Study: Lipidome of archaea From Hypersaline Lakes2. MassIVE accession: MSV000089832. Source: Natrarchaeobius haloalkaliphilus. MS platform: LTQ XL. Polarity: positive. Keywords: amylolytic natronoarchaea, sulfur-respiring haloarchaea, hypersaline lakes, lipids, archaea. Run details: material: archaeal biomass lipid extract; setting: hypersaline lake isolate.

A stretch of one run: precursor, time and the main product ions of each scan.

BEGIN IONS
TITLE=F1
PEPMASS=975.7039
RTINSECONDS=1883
221.2597 30
265.2931 62
309.2655 65
311.3748 21
341.3016 66
353.2448 57
385.3190 100
397.2931 24
398.3849 24
441.3347 42
485.4262 37
529.4790 29
573.4685 43
617.5904 38
649.3949 21
705.4803 20
711.6946 27
723.4432 75
887.8061 77
888.6648 24
931.6050 73
932.8130 35
END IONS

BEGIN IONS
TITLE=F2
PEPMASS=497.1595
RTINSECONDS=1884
133.1392 17
199.2092 10
221.2628 38
243.2900 20
251.7393 16
265.2878 12
273.7585 13
309.2471 7
333.8037 8
355.8785 23
363.4330 10
370.9041 100
371.9995 8
377.8738 9
385.2523 12
399.8641 9
453.1023 7
459.3842 8
475.0091 8
476.4892 8
488.3626 33
489.0283 14
END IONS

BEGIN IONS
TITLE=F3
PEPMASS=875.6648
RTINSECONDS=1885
177.1969 20
221.2052 47
265.1793 52
309.2649 57
329.2358 100
353.2655 71
373.0132 18
397.3276 49
441.2907 36
485.4621 45
523.7031 20
529.4539 27
549.2863 18
617.4073 17
679.4850 90
680.4595 19
699.5287 21
743.7644 23
787.6093 53
788.4872 22
831.6684 59
857.5251 29
END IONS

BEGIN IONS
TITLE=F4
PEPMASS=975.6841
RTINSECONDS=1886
221.1673 37
265.1535 38
267.2255 21
309.2513 55
311.2343 20
341.3296 70
353.2397 59
385.4183 90
397.3438 50
441.2299 53
485.4419 73
529.4661 40
573.3937 39
617.4750 20
667.5070 29
723.6547 91
755.6400 19
799.7817 19
843.4239 18
887.6657 100
931.7132 56
932.7639 25
END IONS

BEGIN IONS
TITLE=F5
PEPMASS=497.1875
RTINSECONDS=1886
177.1613 17
207.7571 12
221.2151 36
229.7913 24
243.2410 16
265.2360 13
273.6974 14
295.8111 5
309.2124 12
333.9793 11
341.3585 16
353.2195 6
355.7925 26
363.4408 9
370.8838 100
377.7769 8
399.8708 8
453.1485 12
459.3311 7
475.1419 14
476.2872 13
488.5002 43
END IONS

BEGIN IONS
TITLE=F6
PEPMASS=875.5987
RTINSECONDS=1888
177.1948 30
221.1424 55
265.2350 51
285.2957 58
309.3079 92
329.3583 97
353.3376 48
397.3049 70
441.4449 57
485.2692 42
529.3898 36
573.3692 29
591.5147 29
617.4224 26
661.4658 20
679.4868 100
681.5635 36
769.4888 27
787.6326 79
788.5956 23
831.5718 73
832.5992 19
END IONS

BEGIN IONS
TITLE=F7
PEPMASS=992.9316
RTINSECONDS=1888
221.1985 3
265.1894 5
309.2458 6
341.3562 6
353.3983 5
385.2603 7
397.3115 4
441.4053 4
485.4495 5
529.2571 3
573.4340 2
723.4319 6
887.7613 3
931.5880 3
973.6154 10
975.0009 12
975.7169 100
976.7584 51
END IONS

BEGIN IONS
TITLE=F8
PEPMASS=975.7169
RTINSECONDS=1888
221.2047 23
265.2371 61
267.2577 32
309.1928 63
311.3644 19
341.3974 91
353.3149 50
385.4498 100
397.3982 64
441.3705 50
485.5261 38
529.3207 30
573.5137 42
617.3508 24
693.3237 19
711.7241 18
723.5978 89
724.5453 28
887.6194 57
888.6686 27
931.5688 54
932.6033 24
END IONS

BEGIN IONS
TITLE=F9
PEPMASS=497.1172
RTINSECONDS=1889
133.0506 8
177.1720 9
221.2686 18
229.7625 16
243.1150 8
265.2227 9
287.3324 4
309.2540 4
333.9184 7
341.2344 9
353.2188 5
355.8383 14
362.3971 100
363.3579 4
370.7135 42
371.4541 18
377.8161 6
385.4077 9
453.0389 5
475.0346 7
476.3481 6
488.5207 22
END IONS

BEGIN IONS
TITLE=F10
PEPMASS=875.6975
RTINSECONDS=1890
221.1394 25
265.2523 41
285.2466 54
309.2371 40
329.3555 59
353.2723 63
397.3566 29
441.4638 37
485.4540 31
505.2494 17
523.4249 16
529.4704 32
567.4874 18
573.5134 31
591.5440 16
593.0320 15
655.6622 20
679.4809 100
680.6470 18
787.6351 62
831.6057 41
856.0972 15
END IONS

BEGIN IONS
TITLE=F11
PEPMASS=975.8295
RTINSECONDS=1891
221.2241 23
265.2530 43
309.2605 51
341.1494 50
353.3240 71
385.2698 73
386.3146 25
397.2399 35
441.3221 90
485.5724 32
529.2624 52
573.3721 35
617.5301 25
635.5440 21
661.4898 19
667.4965 28
723.3596 100
843.5764 22
885.5756 19
887.6372 64
888.6086 23
931.7017 62
END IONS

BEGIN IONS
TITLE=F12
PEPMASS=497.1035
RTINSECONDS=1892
177.2084 14
221.2572 37
229.8334 30
243.1765 15
251.7964 15
265.2591 18
273.7698 16
309.2592 6
333.9203 9
341.3162 13
355.7868 18
363.3611 10
370.9055 100
371.9492 7
377.8797 8
385.3675 11
399.9004 6
452.8829 7
459.4471 10
475.0109 12
476.3564 10
488.5611 29
END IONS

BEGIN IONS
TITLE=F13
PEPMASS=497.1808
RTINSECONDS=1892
133.1639 13
177.1732 15
207.7678 11
229.8156 20
251.8591 13
265.2055 17
273.9177 14
333.8051 6
341.2243 13
353.3283 7
356.0307 20
363.2895 10
370.9994 100
378.0172 6
385.3940 8
452.8434 7
459.2288 6
475.1387 7
487.4130 6
488.3465 20
488.9588 8
489.8072 5
END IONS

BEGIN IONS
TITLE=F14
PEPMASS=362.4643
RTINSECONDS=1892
89.0304 29
133.1227 62
155.1337 31
161.1593 2
177.1790 95
178.1970 3
195.2014 5
199.1069 100
199.8910 16
243.2981 73
265.1942 49
283.2117 2
309.3203 10
319.3077 3
353.4154 2
END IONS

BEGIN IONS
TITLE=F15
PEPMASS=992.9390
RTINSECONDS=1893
221.0846 3
265.2466 7
309.2293 6
339.3285 2
341.4172 5
353.2685 6
385.2407 8
397.3958 5
441.2810 5
485.3470 4
529.3666 4
573.2861 3
617.4446 2
723.5552 8
931.7065 3
973.6948 38
974.9503 26
975.7319 100
976.7097 60
END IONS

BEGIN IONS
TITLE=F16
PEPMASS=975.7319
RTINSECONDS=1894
221.2417 28
265.2420 46
309.1881 56
339.2844 30
341.2971 83
353.3159 57
383.3864 45
385.2483 56
397.3044 70
441.3737 65
485.4619 62
529.1766 65
573.2823 63
617.4471 45
661.3862 20
723.3448 100
724.5334 19
843.7440 25
885.8008 19
887.5566 73
931.6035 58
932.6975 25
END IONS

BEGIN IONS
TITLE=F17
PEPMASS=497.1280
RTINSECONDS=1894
133.0910 8
177.2018 9
229.7652 16
243.3042 9
251.8430 9
265.0914 10
273.7597 7
309.2325 4
333.7830 5
340.8241 3
353.2172 4
355.9922 10
362.4149 100
370.8267 51
371.4580 17
378.0644 5
385.3819 7
459.3599 5
475.1432 4
476.4486 5
487.3338 4
488.5092 15
END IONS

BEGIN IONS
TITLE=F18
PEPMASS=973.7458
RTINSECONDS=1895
221.1309 31
265.1903 45
267.3365 22
307.2071 23
309.2913 100
311.1837 34
339.3995 56
353.3195 72
383.3997 88
397.3990 58
441.3237 54
485.4523 46
529.4236 28
559.3404 32
573.2601 39
661.4691 30
691.4564 24
709.6723 23
723.6263 98
753.6738 26
885.5598 90
929.7309 62
END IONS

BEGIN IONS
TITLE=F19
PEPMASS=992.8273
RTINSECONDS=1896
221.1709 4
309.1128 7
339.3009 3
341.3637 5
353.3347 6
385.1655 6
397.2988 6
441.3281 6
485.4938 5
529.3091 4
573.3910 2
723.4993 8
931.7034 3
973.6531 54
974.7307 27
975.7222 100
976.7310 48
END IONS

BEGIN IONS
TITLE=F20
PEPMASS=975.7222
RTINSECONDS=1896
221.2546 38
265.1909 53
309.2731 58
339.3680 24
341.3228 40
353.2424 69
383.3554 39
385.4205 72
397.3342 34
399.4668 23
441.4216 51
485.3115 57
529.3799 24
573.5207 32
617.5014 26
723.5486 100
724.5622 31
799.6133 21
843.6219 29
885.8121 32
887.7487 31
931.6728 45
END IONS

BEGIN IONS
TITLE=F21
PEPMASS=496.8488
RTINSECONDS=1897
133.1059 9
177.2190 6
221.2599 17
229.7749 17
243.1835 6
251.8175 8
265.0847 8
309.1658 4
333.7603 4
341.3272 5
353.3785 3
355.9580 10
362.3958 100
363.3976 5
370.9128 59
377.9872 3
385.3545 5
453.1418 4
459.3689 4
474.7779 4
476.4413 5
487.3568 8
END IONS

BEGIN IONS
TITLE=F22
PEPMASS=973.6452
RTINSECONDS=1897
221.1891 22
265.1375 38
293.1596 19
309.3438 49
339.3539 70
353.1445 54
383.2429 77
397.3557 59
441.4379 37
485.1865 41
515.3475 22
529.4295 29
558.9721 28
573.5602 27
617.3842 17
691.4914 27
723.5740 100
779.5369 33
797.5468 23
885.5992 52
886.6249 17
929.6326 52
END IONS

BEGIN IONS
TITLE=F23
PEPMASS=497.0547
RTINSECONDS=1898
177.1637 8
199.1458 8
221.2533 26
230.2556 3
243.2775 9
265.2703 9
273.8184 9
287.0491 3
309.0937 4
318.1601 3
353.2408 5
355.7995 7
356.4195 3
362.4073 100
370.9165 71
371.9540 3
385.4048 4
459.4639 3
475.0493 3
476.3347 4
487.4387 8
488.4138 11
END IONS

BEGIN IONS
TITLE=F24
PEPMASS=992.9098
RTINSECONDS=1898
221.1313 4
265.2011 5
309.3063 6
339.3531 2
353.3044 7
383.4362 3
385.3802 5
397.4285 5
441.2090 5
485.5079 6
529.3248 4
573.4608 3
617.5329 2
723.5175 8
724.5595 2
885.6711 2
887.7932 2
931.7647 3
973.6775 89
974.7838 52
975.7213 100
976.8045 41
END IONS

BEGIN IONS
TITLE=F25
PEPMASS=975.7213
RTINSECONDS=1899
221.2807 41
265.1169 100
309.2863 80
339.3341 43
353.3444 77
355.4238 22
383.3577 51
385.3687 62
397.3123 74
441.4634 86
485.3030 52
529.3523 38
530.5025 20
573.4377 40
617.4041 39
723.5510 97
724.5823 33
843.8388 24
885.7371 44
887.6653 34
929.5974 53
931.5947 42
END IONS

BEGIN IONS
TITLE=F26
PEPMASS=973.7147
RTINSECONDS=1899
221.1522 47
265.2756 55
309.3155 52
337.3604 30
353.3435 70
383.2508 88
397.3462 57
441.3786 52
485.3307 56
529.3209 38
573.4536 36
617.4377 48
635.4823 30
665.6880 27
709.6594 23
723.4136 96
753.3355 25
841.6457 32
867.4802 25
885.6822 100
929.7190 84
930.7062 41
END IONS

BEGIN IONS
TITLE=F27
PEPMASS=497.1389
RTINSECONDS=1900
133.1546 11
177.1133 9
199.1422 7
221.2216 27
243.2928 16
251.7501 12
265.2465 14
309.2719 7
340.3650 5
341.4173 4
353.3100 4
354.7390 6
355.9163 14
362.2835 100
362.9260 36
370.9601 87
371.8267 7
385.2559 4
459.3330 5
476.2270 8
487.3015 8
488.2434 10
END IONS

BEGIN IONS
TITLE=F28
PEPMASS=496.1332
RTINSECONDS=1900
177.1947 7
199.0411 6
207.8107 6
221.2422 23
229.7999 17
243.2038 10
265.2068 8
273.7319 10
295.7839 3
309.2221 4
340.4137 2
353.2445 5
354.7120 4
355.6779 5
362.4452 100
363.3146 3
370.9102 65
385.1659 4
459.4875 3
475.0388 3
476.3923 4
487.4797 6
END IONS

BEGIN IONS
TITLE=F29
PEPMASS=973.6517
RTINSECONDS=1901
221.2393 36
265.2765 62
309.2036 87
311.3078 25
353.4149 44
383.2647 84
397.3199 49
441.3320 49
485.4937 64
529.2479 46
573.4520 37
603.5577 24
617.4866 39
647.4338 29
691.3943 20
723.4284 100
753.6641 32
797.7399 22
885.7386 75
886.8640 26
929.6336 78
930.7225 42
END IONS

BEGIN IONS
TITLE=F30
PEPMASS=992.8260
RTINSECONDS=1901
221.2109 3
265.2140 6
309.2974 6
339.3542 5
341.4039 3
353.3040 5
383.3527 3
385.3613 3
397.2911 4
441.3625 6
485.4197 4
529.4023 3
573.4667 3
617.4520 3
723.4351 7
973.6580 100
974.6984 52
975.7130 70
976.7230 27
END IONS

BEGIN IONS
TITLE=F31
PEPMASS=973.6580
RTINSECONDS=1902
221.2536 25
265.1802 34
295.3131 29
309.3290 70
339.3252 77
353.3367 76
383.3529 41
397.2200 93
441.4050 35
469.5293 34
485.3115 42
559.4982 24
573.3163 31
591.4844 23
621.6502 24
647.4223 24
705.4269 30
723.4839 100
841.6373 33
885.6697 66
886.6913 27
929.7813 63
END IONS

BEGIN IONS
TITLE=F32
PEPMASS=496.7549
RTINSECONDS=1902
133.1760 6
177.1787 5
207.7873 6
221.2274 23
229.7434 21
243.2300 7
265.2848 12
273.8006 14
309.2233 4
339.3662 4
353.2025 4
355.8657 4
362.4392 100
363.3817 5
370.9214 81
372.0326 3
376.9665 3
383.3512 3
474.0884 3
475.0331 3
476.3474 5
488.4511 4
END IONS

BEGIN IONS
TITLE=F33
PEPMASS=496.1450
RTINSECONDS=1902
133.1687 12
177.1832 12
199.2087 9
207.7641 9
221.2326 33
229.7456 24
243.2037 14
265.1889 13
273.7636 15
309.1876 7
353.2361 6
354.6761 5
355.8159 9
363.4314 7
370.9386 100
371.9983 5
398.9038 5
474.1106 5
475.1159 5
476.2968 7
477.4293 5
487.6781 8
END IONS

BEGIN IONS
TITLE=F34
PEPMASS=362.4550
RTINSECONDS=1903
89.0487 14
133.1300 33
134.1185 2
177.2086 46
177.9011 2
199.1785 43
199.8546 7
221.2140 100
222.2696 3
243.3000 52
265.2517 25
309.1379 6
340.4005 19
341.3357 2
353.3897 2
END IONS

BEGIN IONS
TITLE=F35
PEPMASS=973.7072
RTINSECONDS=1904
221.1882 40
265.2669 52
309.2530 75
339.3052 71
353.2334 68
383.4280 62
397.3253 58
441.2603 66
485.4057 68
529.3755 46
573.4378 43
603.1127 26
617.5687 28
665.5991 32
723.4193 100
724.5631 28
735.5875 34
753.5240 32
841.7574 31
885.7043 45
929.7043 76
930.8262 33
END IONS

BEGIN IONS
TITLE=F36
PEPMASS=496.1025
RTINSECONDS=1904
133.0569 12
177.1923 12
199.1463 10
221.2317 26
251.7983 10
265.2367 13
273.7990 20
309.1984 7
318.1440 5
339.3255 5
353.2688 7
354.9546 9
355.8352 4
362.2190 97
362.9872 32
370.9394 100
383.2095 4
459.4096 4
474.0758 4
476.4551 6
487.3150 4
488.1844 6
END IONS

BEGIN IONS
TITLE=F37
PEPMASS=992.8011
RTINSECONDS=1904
221.1531 3
265.1373 4
309.1668 5
339.3522 4
353.3251 4
383.2902 3
397.2057 5
441.3691 4
485.4390 4
529.3615 4
573.4355 2
723.5415 6
929.7070 2
973.6856 100
974.7164 55
975.7910 43
976.8203 13
END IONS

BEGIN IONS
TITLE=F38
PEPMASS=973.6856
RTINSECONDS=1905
221.2545 34
265.2299 55
295.3544 34
309.2743 76
327.2985 31
353.2770 59
383.3120 91
397.2931 62
441.3446 64
485.3315 64
529.3853 60
573.4285 44
617.3693 47
661.5137 30
665.5300 29
691.5900 33
723.5499 100
724.6844 43
841.5158 31
885.5558 80
929.6218 78
930.6782 59
END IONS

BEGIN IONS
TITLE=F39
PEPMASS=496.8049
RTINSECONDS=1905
133.0389 9
221.2424 22
229.7957 22
251.7261 9
265.1952 9
274.3143 4
309.3106 6
339.2435 4
340.2523 3
341.2350 3
353.2336 5
355.0734 7
356.0616 3
362.4486 100
363.3800 7
370.7265 55
376.9417 4
398.8840 3
459.3379 3
476.3892 4
487.5370 11
488.5490 4
END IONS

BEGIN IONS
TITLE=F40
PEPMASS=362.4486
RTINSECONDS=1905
89.0975 12
124.1673 2
133.1233 27
146.0928 3
195.2467 4
199.2481 47
221.2408 100
239.2292 2
243.2331 41
265.2686 25
266.3235 3
318.2087 11
340.2572 16
340.8844 3
END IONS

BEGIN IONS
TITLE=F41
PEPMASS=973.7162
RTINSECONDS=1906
221.1396 37
265.2968 45
267.2740 21
309.2031 55
353.3561 82
383.3588 82
397.2446 57
441.4254 52
485.3633 25
529.4103 40
559.4819 21
573.4232 43
635.5176 30
723.4549 100
724.3541 27
753.6846 25
823.4762 20
841.6068 21
885.7801 60
886.8616 19
929.6260 54
930.6812 31
END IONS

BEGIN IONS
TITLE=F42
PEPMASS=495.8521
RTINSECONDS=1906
133.1531 8
177.2165 6
199.2027 7
207.8248 5
221.1947 21
229.7646 22
243.1894 6
265.2536 11
309.1837 4
317.8681 4
339.3161 4
353.1729 3
354.8025 3
362.4438 100
363.3834 5
370.9099 79
371.8506 4
398.7838 4
459.3679 3
474.1288 3
476.4791 4
487.3976 5
END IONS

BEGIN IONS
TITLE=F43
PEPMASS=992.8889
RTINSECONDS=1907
221.2562 3
265.2460 4
309.1880 5
339.2256 3
353.1714 3
383.2554 4
397.3080 4
441.2611 3
485.4509 4
529.3282 3
573.4105 3
723.5156 4
973.7156 100
974.6649 49
975.7253 36
976.7256 8
END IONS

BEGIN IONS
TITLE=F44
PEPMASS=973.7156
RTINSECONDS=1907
221.1954 23
265.1163 60
309.2279 48
339.3849 48
353.2814 54
383.3759 44
397.4392 46
441.2937 44
485.2290 45
515.5139 21
529.5181 33
573.4590 29
577.5975 20
617.4286 28
635.4977 22
723.6123 100
753.6957 22
797.5340 22
841.5148 19
885.5683 49
929.6440 73
930.7166 21
END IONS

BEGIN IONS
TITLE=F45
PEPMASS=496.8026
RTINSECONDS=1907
177.1219 9
221.2798 32
251.7246 14
265.2932 16
273.8485 19
309.2408 5
317.6734 4
318.3476 4
339.3346 5
341.3536 3
353.2935 7
354.7361 8
355.6723 6
363.4251 11
370.9377 100
371.9454 5
377.0375 5
398.9290 6
474.1664 4
476.3063 5
481.4090 4
487.5376 15
END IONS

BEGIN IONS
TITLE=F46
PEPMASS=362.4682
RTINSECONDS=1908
133.1601 45
177.2136 35
199.1478 41
199.8961 8
221.1205 100
221.8923 16
239.2263 2
243.2855 43
309.0853 5
318.2253 17
319.0187 5
END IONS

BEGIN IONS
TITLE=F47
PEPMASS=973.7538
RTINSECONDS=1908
265.2386 46
309.2617 60
339.3198 55
353.3891 29
383.3066 42
397.4200 26
441.3948 38
471.3519 21
485.4285 42
529.4619 26
559.2353 26
573.3275 37
617.3785 25
621.4341 20
665.5320 25
723.4829 100
724.4490 22
735.4510 21
841.5156 21
885.7083 53
929.7787 80
930.7354 44
END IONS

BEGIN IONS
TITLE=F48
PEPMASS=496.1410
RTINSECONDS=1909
133.1611 6
177.1507 8
221.2452 25
229.7704 22
243.2389 8
265.1673 12
274.2807 3
295.6930 3
309.3292 5
317.7106 4
339.3545 4
353.2026 4
354.6920 5
362.3830 100
363.3794 4
370.7268 69
383.2306 4
452.0291 2
459.3879 2
474.1335 3
476.3144 3
487.4172 8
END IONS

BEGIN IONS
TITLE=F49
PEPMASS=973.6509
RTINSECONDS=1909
221.1964 39
265.2499 52
309.3119 86
337.4126 19
339.3282 92
353.2731 77
383.3785 69
397.3879 27
441.2247 48
485.3441 53
529.3973 45
573.4085 33
617.3235 22
647.6295 32
691.4438 22
723.5561 100
735.6021 21
753.6218 20
841.5584 38
885.6413 82
886.8896 21
929.6495 99
END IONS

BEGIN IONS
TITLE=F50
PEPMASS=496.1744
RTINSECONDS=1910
133.1262 9
177.1662 12
199.1833 9
207.8160 12
221.2657 34
229.7888 29
251.8509 15
265.1351 15
273.8326 18
309.2188 6
339.3665 5
353.2700 5
363.4214 6
370.9397 100
371.9646 7
376.8578 7
383.2265 4
399.1444 4
474.2116 4
476.3912 6
487.1998 5
487.9980 4
END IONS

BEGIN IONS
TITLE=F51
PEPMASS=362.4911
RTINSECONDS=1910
133.0767 28
134.1458 2
155.1554 18
177.1858 42
195.1397 3
221.2506 100
222.2345 2
239.2446 2
265.1840 20
266.0113 7
318.2241 5
318.8742 5
327.3757 2
340.2598 12
340.8624 6
END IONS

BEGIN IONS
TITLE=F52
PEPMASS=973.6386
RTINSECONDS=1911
221.0594 50
265.2920 60
309.1637 63
339.3578 100
353.3167 61
383.3842 84
397.3880 59
425.2786 19
441.2287 46
485.3723 43
515.1887 27
529.3357 49
573.3249 30
691.3024 26
723.5001 58
724.4461 26
753.6251 25
797.5430 20
798.6066 20
823.4945 23
885.6582 70
929.7895 42
END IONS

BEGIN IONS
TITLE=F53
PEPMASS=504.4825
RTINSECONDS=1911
273.8816 2
371.0129 11
488.3427 2
495.9162 100
END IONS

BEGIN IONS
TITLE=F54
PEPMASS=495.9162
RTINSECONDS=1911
133.1319 9
177.2131 8
199.1369 9
221.2241 26
243.2350 9
265.3038 10
273.7315 16
287.2984 3
309.2538 5
318.1156 3
339.3862 4
353.2238 4
354.7342 5
362.4231 100
363.4294 3
370.9380 72
376.7867 4
383.3621 3
459.4377 3
473.9030 3
476.4894 7
487.4799 3
END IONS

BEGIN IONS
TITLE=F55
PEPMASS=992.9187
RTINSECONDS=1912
265.1075 4
309.3212 5
339.3814 3
353.2342 4
383.4023 5
397.2936 4
441.2840 3
485.3337 3
529.3963 2
617.4395 2
723.5392 5
973.6812 100
974.7187 50
975.6880 23
976.6860 6
END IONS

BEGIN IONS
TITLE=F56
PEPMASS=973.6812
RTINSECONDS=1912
221.1588 41
265.2882 35
309.2073 65
339.1986 100
353.2370 54
383.3168 83
397.3572 50
441.2848 51
485.4660 45
529.4529 33
573.3295 31
603.4373 29
648.8185 25
705.3124 22
723.4529 68
797.7836 26
841.6223 42
867.6072 25
885.6049 70
886.5953 30
929.6691 62
930.5543 26
END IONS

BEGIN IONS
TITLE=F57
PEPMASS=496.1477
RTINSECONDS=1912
177.2087 11
199.1576 10
207.7719 9
221.2533 33
229.7578 28
243.2799 14
265.1384 13
273.7858 17
295.8544 5
309.2313 7
339.2984 5
353.2920 6
354.7339 8
363.3910 13
370.9252 100
371.9783 6
383.3492 5
452.1811 7
459.3502 5
474.0877 5
476.3568 5
487.5062 9
END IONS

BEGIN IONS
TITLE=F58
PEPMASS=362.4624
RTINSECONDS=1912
89.0952 12
133.1675 30
177.1147 28
177.8026 6
195.1434 2
199.1600 43
200.0075 3
221.2517 100
265.3141 20
287.0995 5
309.2326 3
318.3719 14
END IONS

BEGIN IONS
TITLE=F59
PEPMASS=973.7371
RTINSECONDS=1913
221.1470 30
265.2595 41
293.3221 44
295.2996 34
309.2199 75
353.2806 44
383.4282 77
397.3178 66
441.3987 53
485.4398 57
529.4099 66
573.3797 37
617.4474 45
647.4636 36
661.4044 29
723.5108 100
724.6017 44
735.6169 31
779.3298 33
841.6393 48
885.4097 57
929.8228 74
END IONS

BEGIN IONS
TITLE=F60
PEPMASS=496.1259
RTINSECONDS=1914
133.1250 7
177.1116 7
199.2208 8
221.2141 23
243.1977 9
243.8210 4
251.8091 10
265.2914 10
273.8129 17
309.1941 5
339.3375 5
340.3943 4
353.2420 6
354.7310 7
362.4443 100
363.2675 4
370.9277 86
371.9438 3
398.7808 4
459.3392 4
476.4593 6
487.3109 6
END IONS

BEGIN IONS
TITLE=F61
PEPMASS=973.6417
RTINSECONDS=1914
221.1883 38
265.2501 53
309.1751 43
339.3475 100
353.3226 61
383.4216 61
397.3560 45
427.0328 22
441.3569 46
485.5007 50
513.6092 23
515.3777 23
529.3580 29
573.4465 25
603.5690 23
617.3474 28
661.3356 22
723.4587 87
841.7020 29
885.8028 60
929.6955 68
930.6592 22
END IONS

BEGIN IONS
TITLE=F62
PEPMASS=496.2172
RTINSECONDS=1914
133.1135 9
177.1974 11
229.8177 26
243.1385 9
251.8481 13
265.1402 11
265.9554 3
274.3267 6
287.2705 3
309.3227 4
318.0559 4
339.3380 6
353.2765 6
354.7491 7
363.4262 11
370.9297 100
371.9402 6
376.7827 5
383.2906 5
473.9019 3
476.3942 5
487.5471 7
END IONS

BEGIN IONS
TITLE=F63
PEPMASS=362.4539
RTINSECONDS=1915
133.1468 70
134.1171 7
155.1142 40
177.2067 100
179.1500 3
195.1637 12
243.2076 70
243.9104 35
244.7416 3
265.1827 53
265.8232 13
296.3293 3
309.3424 9
317.0338 2
318.1782 17
318.9036 6
340.2859 41
341.2316 3
342.2805 2
353.0574 8
360.4132 2
END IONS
